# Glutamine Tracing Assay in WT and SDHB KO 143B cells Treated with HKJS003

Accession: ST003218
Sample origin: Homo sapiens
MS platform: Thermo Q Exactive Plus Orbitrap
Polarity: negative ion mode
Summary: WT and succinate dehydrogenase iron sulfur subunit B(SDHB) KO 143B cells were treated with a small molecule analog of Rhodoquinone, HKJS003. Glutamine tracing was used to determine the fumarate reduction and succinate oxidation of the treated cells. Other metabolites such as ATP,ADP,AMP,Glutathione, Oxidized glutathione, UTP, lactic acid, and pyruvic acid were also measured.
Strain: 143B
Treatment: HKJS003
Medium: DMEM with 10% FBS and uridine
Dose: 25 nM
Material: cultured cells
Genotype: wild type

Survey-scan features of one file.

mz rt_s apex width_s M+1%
151.039 197 6.0e4 22 -
176.020 200 1.4e5 13 -
375.031 200 6.9e4 14 23
112.003 202 5.8e4 33 -
176.038 203 3.0e5 23 -
455.115 206 8.1e4 41 -
99.008 206 6.3e4 76 -
116.079 206 5.6e4 47 -
165.077 209 3.5e5 20 -
76.003 209 3.4e5 7 -
217.073 209 9.9e4 7 -
117.045 209 9.1e4 9 -
144.019 209 8.6e4 7 -
170.046 209 8.5e4 9 -
218.068 209 8.5e4 12 -
146.046 209 7.4e4 6 -
146.027 209 7.2e4 13 -
151.070 209 6.8e4 28 -
72.992 209 6.6e4 15 -
139.014 209 6.6e4 15 -
190.061 209 6.4e4 9 -
160.070 209 6.2e4 16 -
73.016 209 6.0e4 26 -
454.112 210 3.7e5 34 -
117.020 210 2.1e5 7 -
143.035 210 1.3e5 7 -
172.051 210 1.2e5 9 -
122.071 210 1.2e5 9 -
149.082 210 9.2e4 9 -
376.134 210 9.0e4 29 -
123.030 210 9.0e4 13 -
197.083 210 9.0e4 10 -
109.003 210 8.8e4 10 -
135.038 210 8.3e4 9 -
106.048 210 8.1e4 9 -
168.041 210 7.0e4 15 -
164.065 210 6.8e4 6 -
246.100 210 6.6e4 5 -
187.073 210 6.5e4 12 -
83.032 210 6.5e4 7 -
180.041 210 6.4e4 10 -
139.062 210 5.8e4 13 -
226.552 212 1.5e5 24 30
122.966 212 7.0e4 41 -
97.028 212 6.3e4 38 -
107.037 213 1.2e5 10 -
159.102 213 7.0e4 78 -
140.034 213 5.5e4 12 -
139.075 215 1.3e5 16 -
146.965 216 3.6e5 112 -
184.069 219 8.4e4 13 -
178.902 219 7.1e4 76 -
136.942 219 5.9e4 41 -
206.046 221 6.8e4 67 -
186.157 221 6.3e4 10 -
93.045 223 1.2e5 17 -
160.070 223 6.7e4 6 -
144.019 223 6.5e4 12 -
124.059 223 5.9e4 19 -
117.019 225 2.2e5 7 -
162.959 225 1.5e5 113 -
229.084 225 1.1e5 4 -
100.998 225 1.1e5 9 -
240.089 225 9.7e4 7 -
172.051 225 9.5e4 7 -
170.046 225 9.3e4 6 -
95.060 225 8.8e4 41 -
137.046 225 7.9e4 6 -
173.118 225 7.9e4 86 -
218.068 225 7.6e4 7 -
126.055 225 7.2e4 83 -
220.084 225 6.8e4 4 -
189.041 225 6.8e4 26 -
123.030 225 6.5e4 10 -
187.081 225 6.4e4 25 -
149.071 225 5.7e4 16 -
133.991 226 4.0e5 20 -
109.003 226 7.8e4 7 -
139.975 229 7.9e4 125 -
183.138 229 6.0e4 20 -
191.082 231 2.0e5 20 -
138.055 231 9.1e4 17 -
150.055 232 3.0e5 13 -
164.071 232 5.9e4 22 -
140.071 232 5.7e4 25 -
166.050 235 1.0e5 19 -
151.039 235 5.7e4 49 -
227.068 235 5.5e4 20 -
106.043 237 6.8e4 12 -
76.003 238 3.3e5 9 -
117.020 238 1.8e5 7 -
100.998 238 1.6e5 9 -
97.003 238 9.5e4 13 -
106.044 238 9.2e4 19 -
172.051 238 7.8e4 6 -
187.073 238 7.7e4 13 -
119.035 238 7.3e4 22 -
106.037 238 7.3e4 7 -
144.019 238 7.3e4 6 -
149.082 238 7.1e4 12 -
119.043 238 7.0e4 19 -
197.057 238 6.9e4 6 -
190.062 238 6.7e4 6 -
158.054 238 6.7e4 15 -
112.003 238 6.6e4 25 -
207.088 238 6.3e4 19 -
168.041 238 6.3e4 16 -
73.016 238 6.2e4 15 -
127.039 238 6.0e4 38 -
152.082 238 5.9e4 6 -
239.068 238 5.9e4 4 -
187.081 238 5.7e4 15 -
199.081 238 5.5e4 17 -
106.036 239 1.0e5 52 -
109.003 239 8.8e4 6 -
124.014 239 7.5e4 10 -
121.003 239 6.3e4 10 -
146.046 239 5.6e4 7 -
103.034 241 5.5e4 32 -
155.070 242 8.1e4 164 -
252.088 244 2.1e5 20 -
112.022 244 2.0e5 13 -
169.086 244 7.0e4 22 -
192.033 245 1.2e5 19 -
106.048 245 7.7e4 7 -
97.028 245 5.7e4 25 -
151.011 247 7.4e4 10 -
162.022 247 6.0e4 13 -
116.079 248 6.2e4 35 -
122.966 250 6.9e4 23 -
143.915 250 6.3e4 33 -
84.019 251 1.1e5 13 -
100.998 251 1.0e5 15 -
117.020 252 2.3e5 12 -
143.035 252 1.3e5 10 -
182.046 252 1.1e5 23 -
119.035 252 1.0e5 12 -
125.071 252 8.8e4 29 -
187.081 252 7.8e4 10 -
93.045 252 7.7e4 9 -
144.019 252 7.5e4 12 -
206.068 252 6.6e4 7 -
153.066 252 6.4e4 10 -
200.173 252 6.1e4 30 -
241.121 252 6.1e4 6 -
242.068 252 5.5e4 7 -
289.102 254 7.0e4 23 -
117.020 255 1.6e5 7 -
207.012 255 8.2e4 95 -
228.932 255 8.1e4 63 -
132.029 255 6.5e4 6 -
168.049 255 5.7e4 68 -
99.044 258 7.3e4 147 -
153.091 258 6.3e4 41 -
133.065 260 8.2e4 41 -
132.011 261 9.5e4 14 -
94.003 263 3.8e5 10 -
76.987 263 2.8e5 6 -
115.014 263 2.5e5 10 -
110.975 263 2.1e5 14 -
104.024 263 2.1e5 12 -
137.046 263 1.8e5 9 -
97.003 263 1.7e5 6 -
176.057 263 1.7e5 20 -
277.018 263 1.6e5 9 11
123.030 263 1.4e5 9 -
135.038 263 1.3e5 16 -
92.032 263 1.2e5 77 -
168.041 263 1.1e5 9 -
217.073 263 9.8e4 17 -
72.008 263 9.2e4 148 -
139.014 263 8.7e4 39 -
112.003 263 8.6e4 13 -
73.016 263 8.6e4 17 -
93.045 263 8.2e4 7 -
151.070 263 7.6e4 26 -
199.081 263 7.5e4 9 -
101.034 263 6.6e4 16 -
134.054 263 6.5e4 6 -
239.069 263 5.8e4 7 -
221.068 263 5.5e4 4 -
268.095 263 5.5e4 9 -
150.001 264 7.1e4 55 -
151.039 266 5.8e4 17 -
117.020 267 2.6e5 6 -
89.013 267 2.4e5 49 -
218.114 267 1.6e5 6 -
170.072 267 7.1e4 13 -
558.311 267 5.8e4 19 -
226.073 268 1.4e5 9 -
201.089 268 1.2e5 20 -
218.068 268 1.2e5 20 -
244.084 268 1.1e5 3 -
207.088 268 1.1e5 20 -
257.116 268 1.0e5 4 -
199.098 268 7.8e4 71 -
231.100 268 6.8e4 9 -
268.096 268 6.2e4 9 -
271.095 268 5.8e4 36 -
263.105 268 5.5e4 6 -
262.067 269 1.7e5 23 10
282.103 269 1.1e5 19 9
530.280 270 1.1e5 21 32
544.296 270 1.0e5 19 -
445.200 270 9.3e4 14 19
308.116 270 7.6e4 26 -
481.179 270 6.6e4 19 -
318.029 270 2.3e5 21 -
146.081 271 3.9e5 20 -
225.089 271 3.5e5 5 10
117.019 271 1.6e5 4 -
131.043 271 1.3e5 19 -
228.127 271 9.7e4 23 -
254.080 271 8.1e4 17 -
169.086 271 7.6e4 17 -
321.081 271 7.1e4 25 -
226.084 271 6.4e4 7 -
280.096 271 5.8e4 9 -
244.120 271 5.7e4 7 -
303.081 272 2.5e5 22 -
322.077 273 2.9e5 23 -
459.197 273 2.8e5 16 19
188.057 273 2.5e5 20 -
243.100 273 1.9e5 4 -
199.062 273 1.7e5 19 -
168.066 273 1.5e5 17 -
227.104 273 1.3e5 9 -
244.100 273 1.1e5 16 -
219.101 273 1.1e5 22 -
121.059 273 9.6e4 9 -
108.032 273 9.6e4 32 -
135.011 273 9.0e4 30 -
220.084 273 8.5e4 11 -
144.019 273 8.1e4 13 -
239.068 273 7.8e4 4 -
256.059 273 7.6e4 18 -
250.085 273 7.1e4 4 -
145.086 273 7.0e4 103 -
294.111 273 7.0e4 9 -
124.059 273 6.7e4 7 -
197.058 273 6.7e4 9 -
82.960 273 6.0e4 16 -
168.041 273 5.9e4 6 -
220.107 274 2.7e5 20 17
144.029 274 9.3e4 22 -
392.069 274 7.3e4 23 -
180.989 274 7.3e4 33 -
400.055 274 7.0e4 20 -
156.066 274 6.8e4 9 -
429.191 274 6.5e4 20 -
218.207 274 5.6e4 9 -
180.041 276 7.5e4 19 -
111.044 276 7.4e4 16 -
200.173 276 7.0e4 7 -
241.089 276 5.9e4 14 -
140.071 276 5.9e4 12 -
133.065 276 5.8e4 9 -
139.975 277 6.8e4 14 -
82.953 279 3.5e5 14 -
84.950 279 1.3e5 13 -
211.134 279 6.4e4 12 -
207.012 280 8.3e4 16 -
251.079 280 8.3e4 14 -
229.135 280 7.7e4 27 -
168.049 280 5.8e4 7 -
162.959 281 7.6e4 13 -
169.123 281 6.7e4 7 -
117.928 281 6.3e4 33 -
106.043 283 9.9e4 7 -
212.058 283 9.5e4 10 -
190.036 283 8.9e4 20 -
139.062 283 7.4e4 10 -
179.093 283 6.1e4 6 -
134.054 283 6.0e4 10 -
187.081 284 1.0e5 29 -
164.065 284 1.0e5 10 -
196.072 284 7.2e4 23 -
122.054 284 6.9e4 19 -
151.070 284 6.5e4 9 -
194.057 284 6.3e4 9 -
130.050 286 3.7e5 22 -
166.017 286 2.7e5 17 -
117.020 286 2.6e5 9 -
122.071 286 1.3e5 29 -
123.030 286 1.1e5 10 -
199.098 286 8.0e4 9 -
197.058 286 6.8e4 9 -
462.174 286 2.7e5 10 23
235.073 286 1.3e5 16 -
111.055 287 3.6e5 47 -
104.024 287 2.2e5 9 -
76.987 287 1.9e5 9 -
176.057 287 1.5e5 9 -
97.003 287 1.1e5 10 -
73.016 287 1.1e5 26 -
112.003 287 1.1e5 7 -
154.061 287 1.0e5 10 -
201.089 287 9.8e4 9 -
234.100 287 8.8e4 4 -
132.029 287 7.9e4 9 -
137.054 287 7.7e4 7 -
192.077 287 6.5e4 7 -
173.118 289 7.8e4 39 -
169.086 289 7.5e4 9 -
146.045 290 3.1e5 16 -
165.068 290 1.2e5 9 -
280.043 290 8.3e4 14 -
137.986 290 7.0e4 10 -
425.121 290 6.0e4 11 26
434.142 290 9.3e4 11 18
555.239 291 3.6e5 14 -
307.062 291 3.4e5 13 18
136.990 291 2.6e5 55 -
583.271 291 1.8e5 14 -
180.033 291 7.7e4 7 -
153.091 291 6.6e4 7 -
127.039 291 6.0e4 6 -
91.039 291 5.6e4 9 -
569.255 293 3.1e5 15 37
281.036 293 3.0e5 11 12
351.133 293 1.8e5 17 22
204.064 293 1.4e5 14 -
124.039 293 9.1e4 59 -
140.071 293 7.6e4 10 -
430.124 293 1.2e5 12 21
556.243 293 1.2e5 17 17
452.106 293 7.4e4 12 24
110.024 294 3.0e5 30 -
265.045 294 2.8e5 19 -
200.057 294 2.5e5 29 -
487.133 294 1.5e5 10 22
72.008 294 1.4e5 36 -
144.066 294 1.0e5 20 -
180.066 294 7.9e4 16 -
234.100 294 7.4e4 4 -
541.224 296 1.4e5 14 29
142.050 296 1.3e5 63 -
84.019 296 1.2e5 17 -
103.998 296 8.0e4 90 -
584.274 296 6.1e4 16 25
84.027 297 1.3e5 29 -
338.038 297 1.1e5 16 -
289.068 297 9.6e4 11 -
152.034 297 7.7e4 14 -
87.019 297 5.8e4 6 -
305.037 297 8.2e4 23 14
225.089 299 3.9e5 14 -
200.094 299 3.5e5 20 -
230.105 299 1.9e5 18 -
76.987 299 1.8e5 16 -
203.057 299 1.8e5 19 -
137.046 299 1.7e5 27 -
148.062 299 1.6e5 17 -
97.003 299 1.3e5 16 -
180.077 299 1.3e5 19 -
140.034 299 9.8e4 17 -
178.073 299 9.6e4 13 -
240.100 299 9.2e4 8 -
124.014 299 9.1e4 14 -
112.003 299 8.9e4 13 -
206.068 299 8.7e4 10 -
149.071 299 8.1e4 19 -
168.077 299 7.9e4 9 -
245.079 299 7.5e4 16 -
249.090 299 7.4e4 43 24
131.061 299 7.0e4 7 -
206.163 299 7.0e4 6 -
271.095 299 6.9e4 19 -
284.127 299 6.1e4 7 -
241.121 299 6.0e4 22 -
262.085 299 5.5e4 3 -
249.049 299 1.1e5 27 -
142.040 300 2.1e5 13 -
100.998 300 1.8e5 13 -
94.040 300 1.2e5 17 -
149.054 300 1.2e5 29 -
126.055 300 7.9e4 20 -
158.035 301 2.2e5 24 -
204.089 301 2.0e5 20 -
169.086 301 5.8e4 16 -
117.928 301 5.8e4 6 -
158.046 303 4.0e5 19 -
94.003 303 3.3e5 16 -
117.020 303 3.1e5 10 -
120.019 303 3.0e5 23 -
159.030 303 2.3e5 19 -
170.046 303 1.6e5 16 -
143.036 303 1.6e5 22 -
185.046 303 1.5e5 19 -
144.019 303 1.3e5 16 -
149.035 303 1.2e5 23 -
79.029 303 1.2e5 19 -
126.019 303 1.1e5 30 -
106.044 303 1.1e5 12 -
108.032 303 1.1e5 22 -
119.043 303 1.0e5 24 -
174.041 303 9.6e4 10 -
153.091 303 8.1e4 7 -
214.110 303 7.6e4 17 -
141.020 303 7.5e4 10 -
